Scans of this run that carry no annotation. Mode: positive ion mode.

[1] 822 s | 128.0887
dominant (40-100%): 77.0416, 105.0729
intermediate (10-40%): 62.9898, 81.0002, 93.0365
minor (0-10%): 59.0313, 61.0106, 75.0259, 79.0210, 82.0650, 83.0855, 85.0067, 87.0623, 94.0119, 95.0158, 95.0523, 96.9950, 100.0577, 100.0757, 109.0314, 111.0470, 111.0917, 115.0055, 116.0527, 121.0677, 123.0834, 128.0889

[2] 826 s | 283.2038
dominant (40-100%): 98.9840, 283.2062
intermediate (10-40%): 119.0490, 153.0309, 155.0465, 171.0416, 227.1045, 265.1953
minor (0-10%): 55.0545, 57.0702, 69.0338, 81.0700, 83.0859, 89.0594, 95.0857, 107.0855, 116.9946, 117.0702, 119.0854, 121.1016, 133.1012, 145.1015, 157.1015, 159.1169, 209.1327, 211.1092, 211.1487, 213.1636, 223.1477, 225.1649, 227.1435, 231.9000, 236.8792, 241.1592, 255.2110, 259.8956

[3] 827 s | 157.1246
dominant (40-100%): 115.9639, 133.9745
intermediate (10-40%): 74.9374, 92.9480, 105.0729, 106.0722, 106.0767, 134.1074
minor (0-10%): 57.9349, 69.0699, 77.0415, 78.0411, 93.0367, 94.0359, 97.0646, 110.9582, 116.9716, 129.0697, 133.1040, 142.0777, 157.1218

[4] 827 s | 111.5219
dominant (40-100%): 88.0041, 89.0017, 97.0094, 98.0071
intermediate (10-40%): 106.0146
minor (0-10%): 55.0545, 57.9350, 67.0543, 69.0698, 70.9417, 78.9988, 79.9963, 83.0490, 88.9523, 93.0702, 103.0096, 107.0124, 109.0275

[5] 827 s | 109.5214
dominant (40-100%): 87.0039
intermediate (10-40%): 96.0092
minor (0-10%): 67.0543, 72.9370, 74.9975, 77.9984, 81.0697, 86.0062, 90.9474

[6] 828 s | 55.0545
dominant (40-100%): 55.0545
intermediate (10-40%): 53.0025, 53.0389
minor (0-10%): 51.0232

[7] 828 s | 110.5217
dominant (40-100%): 87.0039, 88.0040, 97.0094
intermediate (10-40%): 96.0091
minor (0-10%): 55.0544, 55.9346, 57.9350, 69.0699, 72.9370, 77.9984, 78.9986, 90.9475, 106.0146, 108.0272, 108.9581

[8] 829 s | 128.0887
dominant (40-100%): 77.0416, 105.0728
intermediate (10-40%): 62.9898, 81.0001, 93.0365
minor (0-10%): 59.0313, 61.0105, 70.0651, 75.0260, 79.0208, 82.0649, 85.0066, 87.0623, 94.0119, 95.0156, 95.0521, 96.9949, 100.0575, 109.0314, 111.0471, 111.0913, 121.0676, 123.0833, 128.0887

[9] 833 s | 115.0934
dominant (40-100%): 77.0416
intermediate (10-40%): 62.9898, 74.0963, 81.0002, 93.0365, 105.0729
minor (0-10%): 51.0242, 57.0700, 59.0314, 59.0493, 61.0106, 69.0698, 70.9154, 72.9371, 73.9375, 74.9375, 75.0260, 79.0209, 87.0916, 90.9475, 91.0574, 91.9480, 92.0562, 92.0611, 92.9481, 95.0159, 95.0519, 96.9952, 100.0576, 111.0470

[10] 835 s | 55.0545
dominant (40-100%): 55.0545
intermediate (10-40%): 53.0025, 53.0389
minor (0-10%): 51.0233, 52.3928

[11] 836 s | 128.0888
dominant (40-100%): 77.0416, 105.0729
intermediate (10-40%): 62.9898, 81.0002, 93.0365
minor (0-10%): 59.0313, 61.0105, 75.0260, 79.0209, 82.0651, 87.0623, 95.0158, 95.0523, 96.9950, 100.0576, 109.0315, 111.0470, 111.0914, 116.0525, 121.0677, 123.0834, 128.0888

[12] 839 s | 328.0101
dominant (40-100%): 98.9840
intermediate (10-40%): 174.9920, 184.0736, 287.1475
minor (0-10%): 62.0601, 116.9944, 142.0692, 175.9955, 201.0544, 248.7874, 252.0029, 264.2688, 282.2787

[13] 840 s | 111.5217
dominant (40-100%): 88.0041, 89.0018, 97.0094, 98.0071
intermediate (10-40%): 106.0147
minor (0-10%): 57.9350, 59.9303, 69.0700, 70.0650, 70.9418, 78.9984, 79.9963, 88.9521, 100.0114, 107.0123, 109.0276

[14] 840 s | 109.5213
dominant (40-100%): 87.0039
intermediate (10-40%): 96.0091
minor (0-10%): 72.9368, 74.9976, 77.9984, 86.0063, 90.9475

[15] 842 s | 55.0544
dominant (40-100%): 55.0545
intermediate (10-40%): 53.0025, 53.0389
minor (0-10%): 52.6900, 53.0368

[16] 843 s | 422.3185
dominant (40-100%): 377.2617
intermediate (10-40%): 184.0731, 376.2577
minor (0-10%): 57.0702, 60.0445, 67.0543, 81.0698, 86.0962, 95.0854, 100.1119, 125.0000, 166.1589, 185.0767, 395.2715, 422.3197

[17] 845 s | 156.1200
dominant (40-100%): 105.0729
intermediate (10-40%): 72.9371, 90.9477, 113.9635, 114.9650, 131.9744, 132.9756, 133.1044
minor (0-10%): 68.0496, 73.9375, 77.0415, 91.9484, 93.0366, 108.9586, 108.9931, 121.0678, 123.0824

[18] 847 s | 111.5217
dominant (40-100%): 88.0041, 89.0017, 97.0094, 98.0071
intermediate (10-40%): 70.0651, 106.0146
minor (0-10%): 54.0342, 57.9351, 59.9304, 68.0495, 69.0698, 70.9419, 71.0604, 78.9986, 79.9962, 84.0804, 85.0759, 92.0788, 94.0647, 95.0602, 100.0109, 102.9561, 107.0123, 109.0276

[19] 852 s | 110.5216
dominant (40-100%): 87.0039, 88.0041, 97.0094
intermediate (10-40%): 96.0091, 106.0147
minor (0-10%): 55.9345, 57.9350, 68.0495, 69.0446, 69.0697, 70.0652, 72.9370, 77.9981, 78.9985, 83.0601, 84.0806, 90.9475, 93.0037, 105.0144, 108.0273, 108.9581

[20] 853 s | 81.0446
dominant (40-100%): 54.0341, 81.0447
intermediate (10-40%): 79.0542
minor (0-10%): 53.0388, 53.9977

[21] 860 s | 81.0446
dominant (40-100%): 54.0341, 79.0542, 81.0449
intermediate (10-40%): 53.0388

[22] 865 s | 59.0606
dominant (40-100%): 59.0605
minor (0-10%): 56.0913

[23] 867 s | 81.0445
dominant (40-100%): 54.0341, 79.0543, 81.0451
intermediate (10-40%): 53.0389

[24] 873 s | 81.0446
dominant (40-100%): 54.0341, 81.0448
intermediate (10-40%): 79.0541
minor (0-10%): 53.0388, 58.9769

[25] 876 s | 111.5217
dominant (40-100%): 88.0041, 89.0017, 97.0094, 98.0070
intermediate (10-40%): 106.0146
minor (0-10%): 56.0496, 57.9351, 68.8991, 69.0697, 70.0651, 71.0603, 78.9985, 79.9962, 84.0809, 85.0762, 94.0047, 94.0652, 107.0122, 109.0277

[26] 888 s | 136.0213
dominant (40-100%): 136.0215
intermediate (10-40%): 136.0615, 136.1119
minor (0-10%): 136.0863

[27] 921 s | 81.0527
dominant (40-100%): 81.0527
intermediate (10-40%): 54.0341
minor (0-10%): 53.0388, 66.9727, 79.0541

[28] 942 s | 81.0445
dominant (40-100%): 54.0341, 81.0450
minor (0-10%): 52.0190, 79.0541

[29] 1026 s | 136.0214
dominant (40-100%): 136.0214
minor (0-10%): 63.6952

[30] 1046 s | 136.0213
dominant (40-100%): 136.0215
minor (0-10%): 91.0542

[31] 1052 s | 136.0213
dominant (40-100%): 136.0215
minor (0-10%): 97.8639, 116.9663

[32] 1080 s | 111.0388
dominant (40-100%): 88.0041, 97.0094
minor (0-10%): 57.9748, 92.0794, 106.0148

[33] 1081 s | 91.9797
dominant (40-100%): 52.0185, 89.0018
intermediate (10-40%): 59.9305, 65.0261
minor (0-10%): 55.0421, 61.9282, 66.0213, 76.9326, 89.0500, 90.0006

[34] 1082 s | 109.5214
dominant (40-100%): 87.0039
intermediate (10-40%): 96.0092
minor (0-10%): 72.9370, 77.9984, 86.0063, 90.9475, 95.0116

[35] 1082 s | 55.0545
dominant (40-100%): 55.0545
intermediate (10-40%): 53.0025, 53.0389
minor (0-10%): 51.0232

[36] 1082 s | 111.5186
dominant (40-100%): 88.0041, 89.0017, 97.0094, 98.0071
intermediate (10-40%): 70.9418, 106.0147, 107.0122
minor (0-10%): 54.9055, 55.0743, 55.9345, 57.9350, 70.9578, 78.9987, 79.9964, 88.9523, 88.9681, 97.0851, 109.0274

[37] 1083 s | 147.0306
dominant (40-100%): 123.9642, 124.0147
intermediate (10-40%): 64.9273, 142.0253
minor (0-10%): 55.9346, 82.9377, 88.9684, 97.0075, 105.9536, 106.0042, 122.0190, 128.9506, 147.0307

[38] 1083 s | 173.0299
dominant (40-100%): 150.0140
intermediate (10-40%): 122.0191, 132.0034, 149.9402
minor (0-10%): 89.9397, 90.9031, 97.0075, 99.0032, 100.0242, 105.9346, 107.9504, 113.9634, 118.0348, 123.9451, 125.9608, 128.9506, 130.9665, 131.9297, 131.9745, 146.9613, 148.9770, 149.9800, 167.9504, 173.0299

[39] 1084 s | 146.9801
dominant (40-100%): 123.9642, 124.0148
intermediate (10-40%): 142.0254
minor (0-10%): 55.9347, 64.9274, 82.9884, 88.9683, 97.0075, 105.9535, 122.0191, 128.9506, 146.9796

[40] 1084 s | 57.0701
dominant (40-100%): 53.0025

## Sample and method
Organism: Homo sapiens
Preparation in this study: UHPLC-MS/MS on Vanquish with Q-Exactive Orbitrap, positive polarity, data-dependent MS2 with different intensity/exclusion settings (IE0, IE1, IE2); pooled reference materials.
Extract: wet
Material: stool
Method: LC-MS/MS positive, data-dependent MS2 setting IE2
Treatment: vegan diet
Project: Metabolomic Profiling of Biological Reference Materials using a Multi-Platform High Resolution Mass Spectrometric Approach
